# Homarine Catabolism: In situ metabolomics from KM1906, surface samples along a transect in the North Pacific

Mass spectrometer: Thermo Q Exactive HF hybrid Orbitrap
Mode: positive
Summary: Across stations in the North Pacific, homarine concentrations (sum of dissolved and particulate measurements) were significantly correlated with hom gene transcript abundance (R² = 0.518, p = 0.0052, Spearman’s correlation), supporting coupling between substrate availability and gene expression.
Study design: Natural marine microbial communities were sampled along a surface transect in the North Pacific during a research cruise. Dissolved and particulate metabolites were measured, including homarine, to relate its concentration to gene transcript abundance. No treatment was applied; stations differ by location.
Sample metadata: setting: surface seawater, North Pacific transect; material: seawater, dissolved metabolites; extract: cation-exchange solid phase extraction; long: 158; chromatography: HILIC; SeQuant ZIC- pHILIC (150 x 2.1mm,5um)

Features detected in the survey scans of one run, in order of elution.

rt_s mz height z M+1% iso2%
1081 344.808 1.8e4 - - -
1082 124.041 2.6e4 - - -
1083 412.817 1.5e4 - - -
1084 158.118 1.5e4 - - -
1086 159.022 2.2e4 - - -
1086 108.045 1.7e4 - - -
1086 144.081 1.7e4 - - -
1086 584.792 1.7e4 - - -
1086 138.066 1.6e4 - - -
1087 137.057 2.0e4 - - -
1088 77.039 4.4e4 - - -
1088 135.067 1.9e4 - - -
1088 227.289 1.8e4 - - -
1088 280.163 1.7e4 - - -
1088 373.947 1.7e4 - - -
1089 213.078 1.7e4 - - -
1089 105.070 1.6e4 - - -
1089 86.097 1.6e4 - - -
1089 183.102 1.5e4 - - -
1090 252.046 1.7e4 - - -
1091 128.093 1.8e4 - - -
1091 399.028 1.6e4 - - -
1092 395.920 2.7e4 - - -
1092 216.160 1.7e4 - - -
1092 182.027 1.6e4 - - -
1093 93.045 1.6e4 - - -
1093 94.046 1.5e4 - - -
1093 212.212 1.5e4 - - -
1094 479.863 1.6e4 - - -
1095 171.102 1.9e4 - - -
1095 124.004 1.6e4 - - -
1096 158.118 1.6e4 - - -
1097 171.960 1.6e4 - - -
1097 136.076 1.5e4 - - -
1098 124.041 2.4e4 - - -
1099 469.939 2.4e4 - - -
1099 139.076 2.1e4 - - -
1099 88.022 1.5e4 - - -
1100 227.290 2.0e4 - - -
1100 188.128 1.7e4 - - -
1101 408.801 4.1e4 - - -
1101 387.913 3.0e4 - - -
1101 430.783 2.5e4 - - -
1101 464.797 2.1e4 - - -
1101 420.833 2.0e4 - - -
1101 166.050 2.0e4 - - -
1101 197.154 1.5e4 - - -
1102 442.815 3.1e4 - - -
1102 416.874 1.7e4 - - -
1102 365.931 1.7e4 - - -
1102 411.057 1.5e4 - - -
1102 379.901 1.5e4 - - -
1103 420.333 1.8e4 - - -
1103 415.877 1.6e4 - - -
1103 100.040 1.9e4 - - -
1103 339.904 1.5e4 - - -
1104 399.847 2.2e4 - - -
1104 71.050 1.6e4 - - -
1104 185.117 1.5e4 - - -
1105 462.855 2.8e4 - - -
1105 370.983 2.1e4 - - -
1106 484.837 1.8e4 - - -
1106 502.881 1.7e4 - - -
1107 182.165 1.9e4 - - -
1107 496.873 1.8e4 - - -
1109 479.863 1.9e4 - - -
1109 456.883 1.6e4 - - -
1109 255.116 1.6e4 - - -
1109 188.948 1.5e4 - - -
1110 294.973 1.7e4 - - -
1110 236.898 1.6e4 - - -
1110 111.081 1.5e4 - - -
1111 396.917 8.2e4 1 33 -
1111 318.900 1.8e4 - - -
1111 209.154 1.8e4 - - -
1112 175.119 2.5e4 - - -
1112 390.965 2.2e4 - - -
1113 391.961 5.6e4 - - -
1114 124.004 1.8e4 - - -
1114 200.968 1.7e4 - - -
1114 73.077 1.6e4 - - -
1114 120.072 1.5e4 - - -
1115 77.039 3.5e4 - - -
1116 139.988 2.6e4 - - -
1116 187.945 1.7e4 - - -
1116 212.165 1.6e4 - - -
1116 210.930 1.5e4 - - -
1117 89.108 4.6e4 - - -
1117 344.893 1.8e4 - - -
1117 195.975 1.6e4 - - -
1118 124.042 2.9e4 - - -
1118 475.894 1.7e4 - - -
1118 392.961 1.6e4 - - -
1118 261.121 1.5e4 - - -
1119 335.979 2.2e4 - - -
1119 82.014 1.9e4 - - -
1119 233.968 1.8e4 - - -
1120 143.107 1.8e4 - - -
1120 314.887 1.6e4 - - -
1120 250.892 1.6e4 - - -
